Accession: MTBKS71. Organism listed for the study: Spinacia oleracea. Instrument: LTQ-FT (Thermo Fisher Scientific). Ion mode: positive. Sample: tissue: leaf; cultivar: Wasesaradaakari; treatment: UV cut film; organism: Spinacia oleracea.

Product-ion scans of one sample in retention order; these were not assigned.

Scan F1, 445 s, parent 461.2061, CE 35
144.914	15
162.901	21
212.158	16
249.039	14
259.142	28
260.189	33
279.287	25
280.344	55
281.133	30
285.298	19
289.967	39
299.189	24
311.306	14
324.927	28
331.902	58
344.157	30
354.398	25
400.275	39
442.160	39
443.226	100
444.406	19
451.762	32

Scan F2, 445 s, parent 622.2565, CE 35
240.935	2
247.062	2
253.272	2
270.899	13
288.311	7
288.944	16
304.046	3
306.781	7
324.236	12
324.980	100
342.703	29
379.427	5
410.406	3
411.461	12
418.012	5
442.007	3
450.134	5
450.943	7
459.997	17
586.476	2
587.387	2
604.379	2

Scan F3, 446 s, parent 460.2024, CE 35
145.069	13
163.022	20
245.234	3
247.099	4
253.301	3
258.936	7
271.053	4
276.904	2
279.258	5
280.024	68
289.200	10
297.854	100
305.924	3
307.023	12
325.060	33
331.099	3
441.541	4
442.282	3

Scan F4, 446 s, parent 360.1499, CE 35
145.112	6
163.044	8
179.927	6
198.179	6
226.993	3
258.813	7
272.132	8
289.058	14
307.199	5
323.897	5
324.796	100
328.154	5
331.088	4
342.692	62
344.074	38
345.047	15
346.008	19

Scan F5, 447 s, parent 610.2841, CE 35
174.210	3
192.089	2
195.116	17
224.147	3
236.161	8
336.173	3
348.230	2
365.223	14
366.249	5
368.091	11
369.213	3
397.223	92
398.237	22
434.188	3
436.094	14
437.258	2
448.185	100
449.205	20
577.206	21
578.327	8
592.215	3

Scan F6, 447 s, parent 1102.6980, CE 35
339.069	7
340.244	5
372.216	6
391.372	4
485.345	16
486.326	18
487.220	6
514.245	6
607.254	14
608.235	10
632.196	5
647.247	19
648.272	24
665.284	63
666.363	100
746.464	5
860.130	7
892.656	11
893.428	11
1043.707	6
1044.448	36
1084.566	46

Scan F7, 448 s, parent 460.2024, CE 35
145.045	24
163.187	24
230.191	3
258.938	14
271.012	8
276.722	7
279.261	14
280.111	95
287.721	2
288.973	42
297.354	37
298.006	100
324.827	80
331.096	10
342.780	7
395.459	3
426.277	2
442.150	4

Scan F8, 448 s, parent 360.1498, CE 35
127.152	13
144.966	7
163.101	11
180.154	8
198.099	4
227.065	4
258.886	8
272.080	8
276.288	3
276.917	5
288.957	19
306.152	4
306.861	13
324.195	23
324.885	100
328.182	6
330.950	3
342.125	11
342.791	86
344.114	34
345.122	10
346.118	15

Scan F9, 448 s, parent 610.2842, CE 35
174.080	3
192.216	3
195.150	17
224.173	3
236.172	10
336.127	3
365.200	15
366.217	6
368.091	11
380.228	2
397.182	100
398.157	24
413.160	2
434.262	2
436.134	13
437.237	4
448.199	100
449.144	24
577.281	24
578.349	9
591.286	3
592.104	3

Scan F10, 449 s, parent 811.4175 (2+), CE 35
308.211	3
666.094	23
667.028	4
680.102	80
681.003	17
722.576	19
723.511	4
727.978	4
736.605	100
737.459	17
788.147	18
788.879	3
793.529	8
994.425	4
1065.422	10
1066.383	7
1164.452	19
1165.492	17
1166.537	6
1221.507	9
1222.482	8
1223.496	3

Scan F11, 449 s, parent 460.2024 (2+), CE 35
145.083	15
162.951	12
180.759	5
244.509	4
245.173	3
246.564	3
253.214	6
258.822	17
279.585	32
280.206	65
288.824	44
297.262	26
297.970	100
306.377	5
307.215	3
324.784	78
330.010	6
330.623	4
342.779	10
395.591	4
442.215	13
443.340	5

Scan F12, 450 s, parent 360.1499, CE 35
145.065	9
162.811	11
180.168	8
198.117	9
227.136	5
259.004	7
270.248	4
271.991	16
276.335	6
277.047	5
288.879	23
306.860	17
323.340	2
324.213	38
324.872	100
327.996	5
331.053	6
341.190	6
342.674	94
344.093	39
345.188	19
346.205	17

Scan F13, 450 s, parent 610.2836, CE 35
174.162	4
195.160	19
224.165	4
236.258	10
336.224	3
348.281	2
365.178	14
366.246	5
368.148	12
397.203	91
398.329	24
434.208	4
436.156	14
437.208	3
448.187	100
449.185	24
577.252	22
578.342	10
592.221	3

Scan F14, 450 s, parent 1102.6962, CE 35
339.135	10
485.286	23
486.300	21
487.249	11
504.023	5
514.361	5
537.200	5
607.120	8
608.379	9
637.371	7
647.354	18
648.363	27
665.152	60
666.227	100
746.293	8
891.764	6
892.521	9
893.356	10
971.254	9
989.659	8
1044.272	37
1084.652	28

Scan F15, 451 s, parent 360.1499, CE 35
144.945	4
163.052	7
180.038	8
198.025	7
228.198	2
259.117	3
271.094	3
272.127	4
288.945	19
306.784	16
323.868	10
324.779	100
328.132	3
341.130	2
342.661	85
343.961	27
345.034	12
346.095	11

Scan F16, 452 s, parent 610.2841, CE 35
174.163	4
192.155	2
195.108	17
224.164	3
236.129	10
348.194	2
365.241	13
366.302	4
368.130	11
397.216	100
398.169	21
413.225	2
434.224	4
436.173	11
437.293	3
448.212	96
449.198	22
577.193	22
578.200	10
592.240	3

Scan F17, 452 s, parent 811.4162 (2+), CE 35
308.161	4
666.145	24
667.000	4
679.765	32
680.451	52
681.437	5
722.300	8
722.974	20
727.748	11
736.619	100
737.462	22
788.149	14
788.869	5
793.615	10
994.368	5
1065.468	6
1066.422	8
1164.500	20
1165.518	16
1166.464	5
1221.494	10
1222.449	11

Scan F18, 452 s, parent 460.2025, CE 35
145.071	20
163.140	11
211.095	8
221.219	8
246.003	5
258.903	14
280.119	100
288.902	14
296.807	8
297.984	98
307.288	8
324.786	43
328.099	16
329.959	6
331.017	28
343.027	8
358.292	6
395.220	20
399.045	10
406.442	5
441.895	9
442.771	4

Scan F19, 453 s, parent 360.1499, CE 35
145.110	6
163.119	6
180.046	5
198.027	6
228.239	3
288.814	21
306.848	13
323.321	3
324.140	7
324.871	100
328.050	4
341.263	4
342.132	10
342.835	64
344.103	15
345.069	8
346.036	11

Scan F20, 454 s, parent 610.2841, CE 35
174.180	3
195.148	18
224.238	3
236.176	9
336.269	3
348.293	2
365.218	14
366.290	6
368.195	11
369.207	3
397.228	100
398.286	22
434.192	3
436.069	13
437.102	3
448.166	98
449.199	25
577.242	23
578.282	9
591.233	2
592.240	3

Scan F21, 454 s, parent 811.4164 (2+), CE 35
308.161	4
665.755	12
666.400	12
667.100	4
680.040	62
680.922	15
722.838	20
727.649	6
736.609	100
737.460	19
788.097	14
788.945	4
793.613	8
994.384	4
1065.415	10
1066.445	8
1164.515	16
1165.539	16
1166.554	5
1221.487	8
1222.479	7
1223.387	4

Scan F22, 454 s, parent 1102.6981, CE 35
339.278	4
485.234	19
486.151	17
504.203	5
515.461	4
536.239	6
537.309	5
607.270	13
608.295	10
647.205	24
648.284	20
665.233	84
666.206	100
874.445	5
875.547	4
892.340	5
893.512	7
971.337	6
989.447	4
1044.308	37
1083.867	13
1084.634	23

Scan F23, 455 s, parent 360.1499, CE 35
145.126	9
163.019	7
180.102	7
198.154	4
228.159	6
246.894	3
258.871	7
270.179	3
276.135	3
276.934	7
288.208	3
288.860	30
306.010	3
306.823	14
324.178	39
324.854	100
328.044	3
341.905	12
342.748	79
344.049	27
345.120	10
346.106	14

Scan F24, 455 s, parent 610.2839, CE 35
174.186	3
195.090	18
224.186	3
236.241	11
336.321	3
365.242	13
366.218	4
368.143	12
380.198	2
397.234	95
398.261	25
434.159	3
436.154	12
437.142	3
448.203	100
449.202	23
577.222	19
578.281	8
592.303	3

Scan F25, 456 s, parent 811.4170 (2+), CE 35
666.065	24
667.063	5
680.082	67
680.977	11
722.617	20
723.473	4
727.698	6
728.480	3
736.574	100
737.445	18
787.732	7
788.469	13
792.794	4
793.527	10
994.499	5
1065.403	8
1066.429	6
1164.477	21
1165.465	16
1166.458	5
1221.495	10
1222.492	8

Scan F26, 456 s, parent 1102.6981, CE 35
339.297	6
485.259	8
486.339	18
487.113	6
504.254	4
505.145	5
514.281	4
536.246	6
607.350	10
608.260	10
633.307	4
647.306	21
648.389	26
665.199	65
666.210	100
746.348	6
834.386	4
892.278	14
893.350	14
1044.226	41
1083.562	6
1084.579	36

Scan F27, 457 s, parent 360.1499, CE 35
127.116	7
145.062	7
163.054	10
180.139	7
198.138	6
258.950	5
288.873	18
306.299	3
306.983	13
323.945	15
324.928	100
328.044	2
341.881	3
342.758	71
344.109	15
345.196	6
346.152	9

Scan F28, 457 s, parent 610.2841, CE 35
192.135	3
195.110	20
224.284	3
236.253	9
336.101	3
337.170	2
365.253	14
366.328	6
368.209	11
369.222	2
397.240	91
398.300	26
404.243	3
434.197	3
436.129	16
437.107	3
448.188	100
449.225	22
577.236	21
578.322	11
591.276	2
592.319	3

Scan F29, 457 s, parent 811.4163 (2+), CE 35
665.742	10
666.482	16
680.080	75
680.941	12
722.331	9
723.034	13
728.036	6
736.597	100
737.430	17
787.807	9
788.512	10
793.103	7
793.993	6
994.380	5
1065.363	9
1066.343	7
1164.519	21
1165.461	15
1166.350	5
1221.521	8
1222.507	9
1223.511	3

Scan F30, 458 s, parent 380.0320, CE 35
310.138	11
311.207	40
311.991	100

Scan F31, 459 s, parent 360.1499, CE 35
127.167	9
145.127	5
163.166	5
180.132	5
198.194	3
257.856	2
258.846	5
272.069	2
288.885	20
306.925	12
323.967	9
324.751	100
328.135	2
331.166	2
341.961	9
342.859	68
344.095	12
345.140	8
345.955	10

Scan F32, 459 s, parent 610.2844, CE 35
174.097	3
195.137	15
224.127	3
236.119	9
336.132	2
337.188	2
365.254	14
366.239	7
368.100	11
369.244	3
380.173	2
397.218	94
398.236	26
434.235	3
436.167	11
437.146	3
448.193	100
449.239	24
577.206	20
578.172	8
592.274	3

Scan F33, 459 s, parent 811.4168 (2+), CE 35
666.107	33
666.914	6
679.736	44
680.447	76
722.287	9
722.966	19
727.810	8
736.200	49
736.803	100
737.554	31
788.167	22
788.977	6
793.607	12
994.380	7
995.431	7
1065.434	12
1066.402	9
1164.523	23
1165.460	21
1166.587	7
1221.482	12
1222.468	18

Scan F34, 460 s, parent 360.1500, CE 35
127.158	8
145.033	10
163.047	8
179.983	6
198.063	6
258.784	7
272.052	2
276.764	4
288.861	22
306.835	12
324.067	8
324.883	100
328.189	3
342.034	15
342.852	58
344.086	17
345.041	8
346.065	11

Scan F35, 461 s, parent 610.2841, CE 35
174.186	3
192.118	3
195.128	17
224.151	3
236.238	8
336.174	2
365.221	14
366.252	5
368.171	11
369.282	2
397.187	92
398.205	24
434.173	3
436.136	12
437.307	3
448.218	100
449.186	23
577.236	23
578.364	7
591.191	3
592.286	3

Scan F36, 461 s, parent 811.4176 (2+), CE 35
308.096	4
665.775	13
666.554	15
680.034	66
680.905	14
722.631	19
728.032	5
736.589	100
737.439	14
787.817	8
788.530	12
793.219	10
794.066	4
994.436	5
995.398	3
1065.454	9
1066.439	5
1164.484	21
1165.488	13
1166.566	4
1221.471	12
1222.505	7

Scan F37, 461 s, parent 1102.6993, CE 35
339.128	6
372.413	5
485.290	10
486.244	20
487.299	7
514.242	7
537.273	4
607.199	7
608.169	11
619.470	4
647.278	21
648.327	21
665.207	85
666.225	100
745.490	4
835.214	4
892.441	8
893.374	6
989.154	5
1043.383	7
1044.467	29
1084.634	34

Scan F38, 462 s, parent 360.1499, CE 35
127.124	11
145.159	3
163.156	7
180.166	8
198.100	5
258.718	5
275.995	3
276.816	6
288.941	20
306.333	8
306.987	9
324.046	14
324.937	100
328.142	3
341.678	5
342.731	78
344.044	16
345.175	8
346.125	8

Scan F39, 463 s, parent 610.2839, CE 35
174.142	3
192.096	2
195.120	17
224.222	4
236.118	10
336.227	3
365.261	13
366.218	5
368.174	11
380.177	3
397.225	98
398.236	23
413.167	3
434.127	3
436.079	12
437.261	3
448.221	100
449.208	22
577.191	25
578.334	8
591.368	3
592.228	3

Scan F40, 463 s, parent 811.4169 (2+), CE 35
666.021	31
666.873	6
679.713	52
680.426	66
722.600	26
723.462	5
727.830	11
736.166	69
736.955	100
737.986	5
788.107	20
789.073	6
793.329	5
793.961	7
994.393	6
1065.399	11
1066.431	10
1164.434	26
1165.497	21
1166.461	7
1221.499	14
1222.508	10

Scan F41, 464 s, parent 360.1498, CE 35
127.140	9
145.063	8
162.852	6
180.083	6
197.929	5
228.202	2
258.781	6
272.271	2
288.331	6
289.047	18
323.368	3
324.202	20
324.806	100
328.081	4
341.931	13
342.801	75
344.037	24
345.106	14
346.118	14

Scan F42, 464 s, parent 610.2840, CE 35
174.206	3
195.145	17
224.223	3
236.234	10
336.314	3
365.218	12
366.236	5
368.184	10
369.289	2
397.274	98
398.328	23
404.176	3
413.179	2
434.286	3
436.076	12
437.303	3
448.215	100
449.196	26
577.219	21
578.307	10
591.307	2
592.229	2

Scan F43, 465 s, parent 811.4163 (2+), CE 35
308.252	4
666.088	37
666.908	6
679.789	51
680.479	62
722.644	25
723.468	6
727.935	10
736.211	74
736.961	100
788.085	23
788.879	6
793.555	13
994.387	7
995.455	4
1065.430	14
1066.434	10
1164.498	29
1165.477	27
1166.481	8
1221.460	15
1222.510	13

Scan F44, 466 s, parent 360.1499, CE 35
127.139	10
145.053	6
162.971	7
180.122	4
198.144	4
258.958	7
277.016	4
288.237	4
288.940	14
306.930	11
324.135	15
324.898	100
328.187	3
331.216	3
342.778	64
344.156	22
345.117	10
346.126	10

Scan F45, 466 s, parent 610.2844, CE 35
174.134	3
192.191	2
195.094	18
224.249	3
236.224	10
336.080	2
365.206	14
366.269	4
368.147	10
369.146	3
380.218	2
397.180	88
398.199	23
434.221	3
436.198	12
448.161	100
449.137	23
577.223	22
578.244	8
591.203	2
592.205	3

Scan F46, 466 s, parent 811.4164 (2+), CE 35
666.121	22
666.983	3
671.520	3
679.771	37
680.480	43
722.596	17
723.477	4
727.713	6
736.554	100
737.472	17
787.711	5
788.510	10
793.155	7
793.961	5
994.404	6
1065.442	8
1066.432	7
1164.432	19
1165.418	14
1166.403	3
1221.473	10
1222.538	11

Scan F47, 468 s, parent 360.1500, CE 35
127.168	12
145.070	4
163.061	9
180.045	8
198.217	3
258.814	8
272.157	3
288.153	4
288.981	24
305.870	2
306.810	10
322.401	4
324.260	28
324.992	100
328.156	3
331.124	5
341.704	7
342.740	79
344.155	27
345.056	12
346.044	10

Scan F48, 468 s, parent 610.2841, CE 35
174.181	3
192.132	2
195.113	16
224.169	3
236.141	8
336.176	2
365.181	13
366.206	4
368.117	11
369.271	2
380.201	2
397.206	93
398.248	21
434.258	3
436.095	12
437.248	2
448.184	100
449.194	22
577.249	24
578.279	9
592.210	2

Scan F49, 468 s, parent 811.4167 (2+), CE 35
666.023	23
666.938	6
679.775	33
680.474	41
722.304	7
722.990	12
727.579	6
736.559	100
737.408	20
788.079	16
788.875	4
793.154	7
794.161	6
994.370	5
995.446	4
1065.399	9
1066.437	6
1164.514	21
1165.557	15
1166.446	5
1221.501	8
1222.452	9

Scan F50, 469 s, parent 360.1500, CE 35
127.126	9
145.097	6
162.992	10
180.053	4
198.130	5
258.813	6
289.018	12
306.820	11
324.780	100
328.063	2
342.026	7
342.773	49
344.025	11
345.055	8
346.126	9

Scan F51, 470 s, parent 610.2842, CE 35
174.225	3
192.200	2
195.110	17
224.187	3
236.208	9
336.291	2
348.225	2
365.218	14
366.184	6
368.185	11
369.177	2
397.221	92
398.226	23
434.145	3
436.134	11
437.142	2
448.131	100
449.163	23
577.218	21
578.254	8
591.177	2
592.182	3

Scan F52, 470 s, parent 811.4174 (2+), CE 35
308.222	3
665.790	12
666.510	12
679.841	40
680.589	33
722.591	16
723.433	3
727.657	5
736.546	100
737.464	14
788.143	14
789.007	4
793.524	8
994.341	4
1065.379	9
1066.493	7
1164.444	18
1165.430	14
1166.549	4
1221.478	9
1222.472	8
1223.524	3

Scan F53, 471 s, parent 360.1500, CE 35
145.031	5
163.113	11
180.123	6
198.090	4
258.151	2
258.865	4
288.907	17
306.836	11
324.052	18
324.803	100
328.176	5
331.084	4
342.084	15
342.809	59
344.179	14
345.096	8
346.152	13

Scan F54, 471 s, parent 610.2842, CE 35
192.141	3
195.127	18
196.248	3
224.209	3
236.166	11
348.253	2
365.257	14
366.297	6
368.156	10
369.092	2
397.208	90
398.191	34
434.119	3
436.138	14
437.121	3
448.229	100
449.218	29
577.162	19
578.276	10
592.250	3

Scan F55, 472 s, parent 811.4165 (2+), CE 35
666.032	21
666.843	4
680.070	72
680.968	12
722.295	8
723.024	12
727.639	7
736.580	100
737.422	14
787.762	7
788.531	10
793.279	5
794.016	4
994.336	4
995.409	3
1065.397	10
1066.400	5
1164.451	19
1165.465	14
1166.509	4
1221.502	10
1222.455	7

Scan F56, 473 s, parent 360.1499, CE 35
127.147	9
145.128	8
162.977	10
179.959	7
198.100	4
258.840	6
276.310	3
276.944	5
288.197	3
288.843	16
306.816	13
324.032	20
324.839	100
327.989	3
331.046	3
342.145	22
342.857	55
344.015	12
345.073	9
346.098	17

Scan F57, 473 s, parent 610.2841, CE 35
192.231	3
195.109	18
224.166	3
236.169	8
336.202	3
348.224	3
365.252	14
366.230	5
368.184	12
397.215	96
398.250	24
413.278	2
434.231	3
436.082	15
437.181	3
448.133	100
449.152	23
577.225	24
578.275	9
591.256	2
592.244	3

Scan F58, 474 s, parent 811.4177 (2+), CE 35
308.210	5
666.085	33
666.886	7
679.741	47
680.470	65
722.630	27
723.460	6
727.688	8
736.242	65
736.972	100
788.108	21
788.948	6
793.247	12
793.997	7
994.368	6
1065.360	13
1066.503	11
1164.480	25
1165.441	22
1166.522	8
1221.481	13
1222.493	13

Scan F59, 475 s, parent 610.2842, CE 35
174.205	3
192.225	2
195.093	16
224.195	3
236.224	10
365.203	13
366.239	5
368.172	11
380.183	2
397.225	100
398.250	22
434.141	3
436.251	11
437.276	3
448.151	100
449.274	22
577.216	23
578.301	9
591.181	3
592.235	2

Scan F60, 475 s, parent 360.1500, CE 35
127.100	12
145.012	7
162.935	6
180.050	5
198.146	7
258.719	11
276.161	6
276.859	7
288.923	23
306.774	13
324.037	25
324.806	100
328.167	4
331.168	2
342.215	18
342.929	67
344.178	14
345.055	9
346.080	16
